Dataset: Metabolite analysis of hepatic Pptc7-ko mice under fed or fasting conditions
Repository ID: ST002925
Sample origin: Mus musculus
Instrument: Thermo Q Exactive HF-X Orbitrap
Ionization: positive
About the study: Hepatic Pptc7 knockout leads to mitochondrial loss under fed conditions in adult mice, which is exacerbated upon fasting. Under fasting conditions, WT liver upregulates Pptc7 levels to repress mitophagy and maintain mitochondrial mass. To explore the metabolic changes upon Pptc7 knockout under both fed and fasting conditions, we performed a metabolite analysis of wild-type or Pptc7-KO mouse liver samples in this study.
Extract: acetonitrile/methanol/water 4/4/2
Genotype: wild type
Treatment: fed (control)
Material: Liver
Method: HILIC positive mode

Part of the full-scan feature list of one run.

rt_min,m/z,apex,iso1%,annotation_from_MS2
0.14,136.062,1.2e7,-,C5H6N5+
0.21,105.043,1.8e7,-,
0.21,685.434,4.2e6,44,
0.22,104.993,4.8e6,-,
0.22,107.967,3.8e6,-,
0.27,114.066,7.7e6,-,
0.31,124.087,5.1e6,-,
0.45,663.453,3.4e7,45,C42H64O4P+
0.45,680.479,3.9e6,-,
0.46,670.467,1.8e7,46,
0.46,653.440,1.3e7,44,
0.46,698.498,8.5e6,43,
0.46,269.226,5.6e6,21,
0.46,675.422,5.0e6,-,
0.46,144.982,4.1e6,-,
0.47,367.150,6.2e7,-,
0.47,216.141,4.6e7,10,C11H22NOS+
0.47,232.118,3.9e7,12,
0.47,531.273,1.2e7,-,
0.47,200.164,8.9e6,-,
0.47,451.194,7.2e6,-,
0.47,248.113,5.6e6,-,
0.47,264.090,4.9e6,-,
0.47,471.104,4.3e6,-,
0.47,429.372,3.8e6,-,
0.47,297.195,2.3e7,-,
0.47,392.253,1.4e7,-,
0.47,435.217,1.1e7,-,
0.47,351.173,5.1e6,-,
0.47,445.201,4.1e6,-,
0.48,773.492,3.0e8,49,
0.48,421.316,3.3e7,29,
0.48,407.301,2.5e7,26,C22H39N4O3+
0.48,434.311,1.7e7,26,
0.48,489.317,1.1e7,-,
0.48,410.219,5.6e6,-,
0.49,376.259,5.4e9,23,C21H34N3O3+
0.49,393.285,2.1e9,23,
0.49,398.240,5.9e8,24,
0.49,768.537,2.4e8,52,
0.49,751.510,2.3e8,49,
0.49,414.214,2.1e8,-,
0.49,789.465,3.6e7,51,
0.49,239.117,2.1e7,13,
0.49,376.731,1.0e7,-,
0.49,485.289,9.6e6,34,C29H41O6+
0.49,375.780,7.7e6,-,
0.49,323.088,7.5e6,-,
0.49,291.193,6.0e6,-,
0.49,823.545,4.3e6,-,
0.50,338.341,8.7e7,25,
0.50,291.976,1.7e7,-,
0.50,283.056,1.4e7,-,
0.50,284.294,1.1e7,-,
0.50,378.051,6.9e6,-,
0.50,354.336,6.8e6,-,
0.50,374.480,6.5e6,-,
0.50,446.280,5.3e6,-,
0.50,463.327,4.6e6,-,
0.50,447.286,4.5e6,-,
0.50,178.032,3.7e6,-,
0.51,256.263,6.7e7,17,
0.51,336.325,2.9e7,24,
0.51,352.320,2.1e7,-,C22H42NO2+
0.51,291.216,1.5e7,-,
0.51,385.291,9.4e6,-,
0.51,313.198,9.0e6,-,
0.51,617.405,7.7e6,-,
0.51,194.009,7.3e6,-,
0.51,363.310,6.8e6,-,
0.51,308.243,6.1e6,-,
0.51,350.305,4.1e6,-,
0.52,242.153,3.0e8,18,C16H20NO+
0.52,107.086,1.7e7,16,
0.52,438.378,8.6e6,34,
0.52,443.333,6.2e6,-,
0.52,457.349,4.3e6,-,
0.52,415.211,1.9e9,27,
0.52,432.237,5.3e8,26,
0.52,119.086,3.0e8,10,
0.52,437.192,2.0e8,25,
0.52,281.138,1.0e8,17,C15H21O5+
0.52,453.166,1.0e8,28,
0.52,135.080,9.7e7,9,C9H11O+
0.52,531.273,8.9e7,-,
0.52,846.441,7.8e7,54,
0.52,91.055,2.7e7,8,
0.52,397.200,2.4e7,-,C24H29O5+
0.52,851.396,1.9e7,59,
0.52,424.362,1.9e7,22,
0.52,295.117,1.4e7,14,
0.52,429.317,1.2e7,28,
0.52,118.065,1.2e7,-,
0.52,812.444,1.1e7,56,
0.52,133.065,1.1e7,-,
0.52,556.305,8.3e6,-,
0.52,263.127,7.3e6,-,
0.52,236.118,6.5e6,-,
0.52,533.280,6.1e6,-,
0.52,452.394,5.3e6,-,
0.52,557.308,5.0e6,-,
0.52,407.336,4.8e6,-,
0.52,117.070,4.7e6,-,
0.52,548.300,4.6e6,-,
0.52,106.065,4.3e6,-,
0.53,212.019,9.3e7,8,
0.53,130.065,2.6e7,15,
0.53,132.081,1.1e7,-,
0.53,459.237,9.4e6,-,
0.53,105.070,8.7e6,-,
0.53,476.263,8.6e6,-,
0.53,176.107,8.4e6,-,
0.53,352.307,6.3e6,-,
0.53,104.062,4.7e6,-,
0.53,487.360,4.7e6,-,
0.53,473.263,4.4e6,37,
0.53,413.149,4.0e6,-,
0.54,207.159,2.9e8,10,C10H23O4+
0.54,224.185,1.1e8,9,C10H22O4 [M+NH4]+
0.54,229.141,7.7e7,11,
0.54,151.096,3.0e7,-,C6H15O4+
0.54,468.389,1.7e7,27,
0.54,245.115,1.7e7,-,
0.54,130.086,1.1e7,-,
0.54,387.179,1.0e7,27,
0.54,482.404,1.0e7,-,
0.54,133.086,8.8e6,-,
0.54,89.060,8.6e6,-,
0.54,473.344,6.5e6,-,
0.54,404.206,6.5e6,-,
0.54,145.122,5.4e6,-,
0.54,496.420,5.1e6,-,
0.55,268.211,1.5e7,-,C12H26O5 [M+NH4]+
0.55,138.091,1.3e7,-,
0.55,526.431,1.2e7,-,
0.55,387.192,9.7e6,16,
0.55,460.268,5.0e6,29,
0.55,449.347,4.8e6,-,
0.55,334.310,4.1e6,-,
0.56,251.185,3.0e7,-,C12H27O5+
0.56,273.167,1.6e7,-,
0.56,512.415,1.3e7,-,
0.56,309.226,1.2e7,-,C15H33O6+
0.56,331.208,1.1e7,-,
0.56,228.195,4.6e6,-,
0.57,385.273,2.4e7,-,C25H37O3+
0.57,570.456,7.9e6,40,
0.57,556.441,6.7e6,32,
0.58,231.105,1.1e8,11,C11H19O3S+
0.58,257.222,2.3e7,15,C14H29N2O2+
0.58,114.092,1.9e7,-,
0.58,167.106,1.8e7,-,
0.58,627.534,1.5e7,43,
0.58,506.274,1.3e7,-,
0.58,489.247,8.1e6,-,
0.58,253.086,7.8e6,-,
0.58,240.195,6.7e6,-,
0.58,285.253,5.8e6,-,
0.58,272.040,5.2e6,-,
0.58,575.503,4.6e6,40,
0.58,599.502,4.4e6,41,
0.58,614.483,4.0e6,-,
0.58,306.206,3.8e6,-,
0.58,764.521,2.4e7,52,PE 38:6; C43H74NO8P [M+H]+
0.58,464.282,2.0e7,31,
0.58,496.271,1.6e7,28,C26H42NO6S+
0.58,272.258,1.3e7,-,
0.58,766.535,9.8e6,45,
0.58,768.552,8.1e6,43,
0.58,740.521,6.9e6,42,C41H75NO8P+
0.58,482.293,5.8e6,-,
0.58,792.551,4.8e6,45,
0.58,500.304,4.7e6,-,
0.59,480.277,4.8e7,29,
0.59,462.266,3.1e7,30,
0.59,533.325,2.9e7,27,
0.59,498.288,2.2e7,29,
0.59,516.298,1.2e7,26,
0.59,514.283,1.2e7,26,
0.59,531.309,1.0e7,30,
0.59,239.148,9.8e6,11,
0.59,300.201,3.8e6,-,
0.61,538.280,1.2e7,32,
0.61,332.315,8.7e6,20,C19H42NO3+
0.61,305.156,5.4e6,12,
0.62,304.284,2.3e7,16,C17H38NO3+
0.62,261.130,1.2e7,10,
0.62,304.299,4.3e6,22,
0.63,437.193,3.0e7,26,
0.63,473.264,5.4e6,-,
0.63,321.130,4.5e6,17,
0.63,290.268,3.8e6,18,
0.65,832.583,5.0e6,53,PC 40:7; C48H82NO8P [M+H]+
0.65,146.019,4.4e6,5,
0.66,806.568,1.8e7,51,C46H81NO8P+
0.66,790.536,9.5e6,51,
0.66,104.993,8.0e6,-,
0.66,782.568,5.1e6,44,
0.67,537.259,2.1e7,33,
0.69,105.043,1.5e7,-,
0.70,460.268,7.7e6,-,
0.72,298.096,7.7e6,11,5'-methylthioadenosine; C11H15N5O3S [M+H]+
0.76,83.061,6.4e6,-,
0.76,146.117,3.9e6,8,C7H16NO2+
0.78,104.993,4.9e6,-,
0.80,685.434,5.0e6,49,
0.82,245.185,4.5e6,14,C12H25N2O3+
0.84,316.211,8.8e6,17,C16H30NO5+
0.85,217.104,2.5e7,9,
0.85,195.122,1.2e7,9,
0.88,261.130,1.9e7,12,
0.88,239.148,1.6e7,10,C10H23O6+
0.88,173.078,5.5e6,7,
0.88,256.175,5.0e6,10,C10H22O6 [M+NH4]+
0.89,123.055,1.1e9,7,
0.89,164.082,1.5e7,8,C8H10N3O+
0.89,785.500,1.1e7,79,
0.89,124.052,8.2e6,7,
0.89,80.050,4.1e6,-,
0.92,300.201,5.9e6,14,C12H26O7 [M+NH4]+
0.92,305.156,5.0e6,15,
0.92,365.156,4.8e6,16,
0.92,283.175,4.1e6,17,
0.96,321.130,1.7e7,17,
0.96,79.022,4.8e6,-,
0.97,198.128,6.9e8,16,C14H16N+
0.97,91.055,7.8e7,8,
0.97,573.379,2.2e7,40,
0.97,860.573,2.0e7,60,
0.97,132.081,1.8e7,10,
0.97,181.101,1.2e7,14,C14H13+
0.97,106.065,1.2e7,9,
0.97,612.331,9.4e6,46,
1.08,298.096,2.7e7,12,5'-methylthioadenosine; C11H15N5O3S [M+H]+
1.08,153.066,1.6e7,7,C7H9N2O2+
1.12,156.138,5.9e6,9,
1.14,104.993,4.9e6,-,
1.15,124.087,5.4e6,7,C6H10N3+
1.16,203.089,1.1e7,8,
1.17,250.093,4.1e7,11,
1.17,222.116,5.8e6,10,C9H20NO3S+
1.24,146.980,4.3e6,-,
1.25,144.982,9.4e6,-,
1.41,316.320,3.2e7,21,C19H42NO2+
1.41,111.055,8.8e6,-,
1.50,288.289,7.7e7,19,
1.52,464.282,5.6e6,29,
1.89,124.087,5.7e6,7,C6H10N3+
1.90,83.061,8.1e6,-,
1.92,134.081,1.3e7,5,C5H12NO3+
1.93,192.159,1.6e7,10,Triisopropanolamine; C9H21NO3 [M+H]+
1.97,480.277,6.1e6,30,
1.98,147.076,6.6e6,5,
1.99,476.300,6.0e6,32,C27H42NO6+
2.00,136.062,5.7e7,6,
2.05,798.507,4.9e6,51,
2.11,243.183,1.2e7,28,
2.22,930.549,7.3e6,61,
2.22,330.336,5.0e6,22,C20H44NO2+
2.24,476.300,6.3e6,31,C27H42NO6+
2.27,316.320,1.7e7,20,C19H42NO2+
2.29,102.066,1.0e7,4,
2.38,302.305,1.6e7,19,
2.44,304.284,8.6e6,19,C17H38NO3+
2.49,268.104,2.4e8,11,C10H14N5O4+
2.49,477.176,3.9e6,-,
2.56,274.274,1.1e8,17,
2.65,318.300,1.1e7,18,
2.81,246.242,2.6e7,15,C14H32NO2+
2.81,163.123,3.8e6,11,
2.82,330.336,4.5e6,21,C20H44NO2+
2.91,316.320,2.3e7,20,C19H42NO2+
2.99,302.305,2.7e7,20,C18H40NO2+
3.06,288.289,8.7e7,18,
3.06,104.993,3.9e6,-,
3.11,212.118,2.6e7,14,
3.13,274.274,2.4e8,18,
3.16,137.046,6.6e7,6,
3.16,159.028,9.0e6,-,
3.28,318.300,1.8e7,20,
3.39,246.242,8.1e7,16,C14H32NO2+
3.51,114.066,7.4e7,4,C4H8N3O+
3.52,776.511,7.2e6,52,
3.52,290.268,5.6e6,17,C16H36NO3+
3.75,218.211,4.5e7,14,C12H28NO2+
3.77,130.159,1.2e7,9,
3.85,480.277,4.5e6,-,
3.86,212.118,4.4e8,-,
3.86,874.563,1.1e7,64,
3.91,213.121,6.4e7,7,
3.96,232.118,9.8e6,12,
4.21,174.185,9.1e6,10,
4.21,230.247,5.1e6,15,
4.58,130.159,2.9e8,9,
4.58,792.604,9.7e6,57,
4.92,254.105,8.7e6,-,
5.03,329.279,1.2e7,20,
5.25,230.247,2.2e7,17,
5.37,288.253,4.7e6,-,Lauryl diethanolamide; C16H33NO3 [M+H]+
5.58,202.216,5.4e6,14,
5.68,538.280,4.8e6,-,
5.76,218.211,1.8e7,13,C12H28NO2+
5.80,112.051,4.1e6,-,C4H6N3O+
5.90,289.248,1.5e7,16,
6.10,462.266,4.5e6,30,C26H40NO4S+
6.10,533.325,4.0e6,29,
6.11,663.453,2.9e7,47,Tris(2;4-di-tert-butylphenyl)phosphate; C42H63O4P [M+H]+
6.24,346.331,5.0e6,-,C20H44NO3+
6.31,124.087,5.4e6,-,C6H10N3+
6.38,202.180,5.6e7,12,
6.38,790.536,1.1e7,47,
6.38,332.315,5.5e6,20,C19H42NO3+
6.38,792.551,4.9e6,45,
6.52,318.300,4.1e7,20,
6.52,768.552,1.6e7,47,
6.52,766.534,1.3e7,41,
6.52,172.079,6.4e6,-,C8H14NOS+
6.55,764.521,4.1e7,49,PE 38:6; C43H74NO8P [M+H]+
6.59,786.503,6.3e6,49,
6.59,762.504,4.7e6,-,C41H74NNaO8P+
6.63,740.521,1.6e7,45,PE 36:4; C41H74NO8P [M+H]+
6.63,738.505,4.1e6,47,PE 36:5; C41H72NO8P [M+H]+
6.77,742.537,8.8e6,46,PE 36:3; C41H76NO8P [M+H]+
6.78,290.268,1.1e7,18,C16H36NO3+
6.78,744.552,4.8e6,-,
6.83,716.521,9.1e6,-,PE 34:2; C39H74NO8P [M+H]+
6.83,304.299,4.9e6,26,C21H38N+
6.83,685.434,4.1e6,48,
6.84,138.128,7.3e6,-,C9H16N+
6.85,146.019,3.8e6,6,
6.86,717.525,4.1e6,-,
6.89,104.993,6.7e6,-,
6.95,285.217,1.8e7,16,
6.95,302.196,6.3e6,15,
6.98,262.237,3.9e6,16,
6.99,137.046,1.1e7,6,
7.02,627.533,1.2e7,50,
7.02,204.087,1.1e7,10,C9H18NS2+
7.02,132.048,4.1e6,-,
7.06,854.566,1.1e7,53,C48H82NNaO8P+
7.07,807.571,2.1e8,66,
7.07,810.598,1.3e8,49,PC 38:4; C46H84NO8P [M+H]+
7.07,832.583,8.5e7,53,
7.07,834.598,8.2e7,50,PC 40:6; C48H84NO8P [M+H]+
7.07,830.566,2.6e7,52,
7.07,828.549,2.6e7,56,
7.07,856.579,6.5e6,49,
7.07,796.582,6.2e6,-,
7.07,820.582,5.8e6,54,C47H83NO8P+
7.07,105.043,6.7e6,-,
7.08,83.061,4.6e6,-,
7.09,806.567,4.0e8,-,C46H81NO8P+
7.09,804.551,3.6e7,51,
7.12,782.568,3.3e8,48,
7.12,780.551,7.3e7,47,C42H80NNaO8P+
7.12,812.610,3.1e7,42,
7.12,184.073,5.6e6,8,C5H15NO4P+
7.13,784.582,2.0e8,46,
7.14,786.598,2.1e8,47,PC 36:2; C44H84NO8P [M+H]+
7.14,756.552,7.9e7,47,
7.14,772.583,1.0e7,59,C43H82NO8P [M+H]+
7.14,778.535,7.5e6,48,C42H78NO8P [M+Na]+
7.14,770.568,5.7e6,50,C43H80NO8P [M+H]+
7.14,754.536,5.5e6,44,
7.15,758.568,6.5e8,47,C42H81NO8P+
7.17,744.553,6.0e6,38,C41H78NO8P [M+H]+
7.17,746.567,4.3e6,39,
7.18,732.552,3.6e7,45,
7.18,730.537,1.0e7,44,C40H77NO8P+
7.18,137.046,9.0e6,6,
7.18,796.524,6.6e6,43,C42H80KNO8P+
7.19,190.126,3.8e7,10,
7.19,734.567,3.1e7,41,
7.23,118.123,9.5e6,-,C6H16NO+
7.23,150.112,8.4e6,7,
7.24,247.166,7.3e6,13,
7.25,750.521,5.2e6,55,
7.26,245.185,1.5e7,13,C12H25N2O3+
7.27,88.076,3.0e7,5,
7.31,86.097,6.6e6,-,
7.31,129.102,4.9e6,7,
7.32,426.357,1.4e7,27,C25H48NO4+
7.34,854.566,1.5e7,58,C48H82NO8P [M+Na]+
7.34,856.580,1.3e7,50,
7.34,852.549,3.9e6,53,
7.35,832.583,8.6e7,53,C48H82NO8P [M+H]+
7.35,834.598,7.4e7,51,
7.35,830.566,2.7e7,53,
7.35,83.061,6.7e6,-,
7.37,810.598,1.2e8,51,PC 38:4; C46H84NO8P [M+H]+
7.37,828.550,4.1e7,49,
7.37,844.524,6.5e6,53,
7.37,820.582,5.7e6,58,C47H83NO8P+
7.38,806.568,4.4e8,52,
7.38,796.582,5.2e6,46,C45H83NO8P+
7.39,782.568,3.8e8,48,
7.39,804.551,4.8e7,52,
7.39,802.535,5.9e6,44,
7.39,820.522,5.2e6,46,
7.42,786.598,1.5e8,45,PC 36:2; C44H84NO8P [M+H]+
